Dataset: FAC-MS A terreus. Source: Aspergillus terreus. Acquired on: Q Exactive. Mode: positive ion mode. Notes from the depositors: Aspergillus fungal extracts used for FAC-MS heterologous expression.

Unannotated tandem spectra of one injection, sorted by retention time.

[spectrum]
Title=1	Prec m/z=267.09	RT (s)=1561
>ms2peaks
249.0661 | 10000
250.0695 | 4780
251.0724 | 263

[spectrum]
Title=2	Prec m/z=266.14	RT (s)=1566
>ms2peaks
249.0662 | 10000
250.0697 | 1027

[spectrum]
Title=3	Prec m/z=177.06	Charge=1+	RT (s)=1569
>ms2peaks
59.0501 | 7627
95.0862 | 319
107.0861 | 249
121.1016 | 456
128.9511 | 513
149.0237 | 10000
150.0270 | 608
159.0808 | 270

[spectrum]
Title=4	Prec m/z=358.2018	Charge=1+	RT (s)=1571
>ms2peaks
86.0971 | 2388
87.0448 | 3501
89.0604 | 439
91.0549 | 10000
100.0762 | 406
115.0394 | 5010
133.0500 | 385
149.0236 | 8721
199.1813 | 518
213.1853 | 409

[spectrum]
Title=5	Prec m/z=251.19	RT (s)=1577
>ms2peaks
59.0500 | 4194
73.0656 | 1254
98.9848 | 437
117.0913 | 314
120.0573 | 528
149.0236 | 10000
150.0269 | 693
152.0470 | 1165
177.0549 | 1093
233.1904 | 330

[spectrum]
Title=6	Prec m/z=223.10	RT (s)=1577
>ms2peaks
59.0501 | 318
73.0656 | 332
103.0759 | 282
113.9642 | 339
141.9589 | 431
149.0236 | 10000
150.0269 | 385
177.0549 | 1321

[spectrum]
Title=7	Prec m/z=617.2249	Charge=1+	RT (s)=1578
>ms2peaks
113.0601 | 441
152.0709 | 1062
152.0819 | 397
180.0770 | 379
210.0764 | 10000
211.0795 | 438
225.0661 | 8662
226.0694 | 461
242.1028 | 1542
376.1288 | 887

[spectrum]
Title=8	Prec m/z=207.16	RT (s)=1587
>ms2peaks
59.0500 | 648
73.0655 | 10000
84.9604 | 3079
102.9707 | 834
120.0811 | 4065
125.9865 | 1593
143.9969 | 477
149.0234 | 513
162.0915 | 377
166.0864 | 1439

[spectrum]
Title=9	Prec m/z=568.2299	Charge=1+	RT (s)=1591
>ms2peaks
59.0500 | 228
210.0762 | 807
225.0660 | 5781
226.0695 | 453
327.1335 | 10000
328.1374 | 1130

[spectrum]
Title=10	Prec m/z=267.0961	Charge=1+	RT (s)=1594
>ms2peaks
98.9848 | 476
225.1600 | 285
249.0662 | 10000
250.0696 | 4172
251.0726 | 209
267.0963 | 1725

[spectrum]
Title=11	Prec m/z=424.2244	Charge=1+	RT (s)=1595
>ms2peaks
124.0396 | 2037
190.0865 | 1951
244.1334 | 10000
245.1369 | 1036
301.1914 | 612
302.1949 | 352
367.1650 | 3230
368.1685 | 609

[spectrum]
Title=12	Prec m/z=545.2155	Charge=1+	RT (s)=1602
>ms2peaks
110.0718 | 6968
136.0759 | 1411
152.0821 | 10000
159.0919 | 577
162.0552 | 1526
180.0770 | 7720
231.0768 | 547
237.0986 | 833
272.1033 | 867
309.1235 | 974
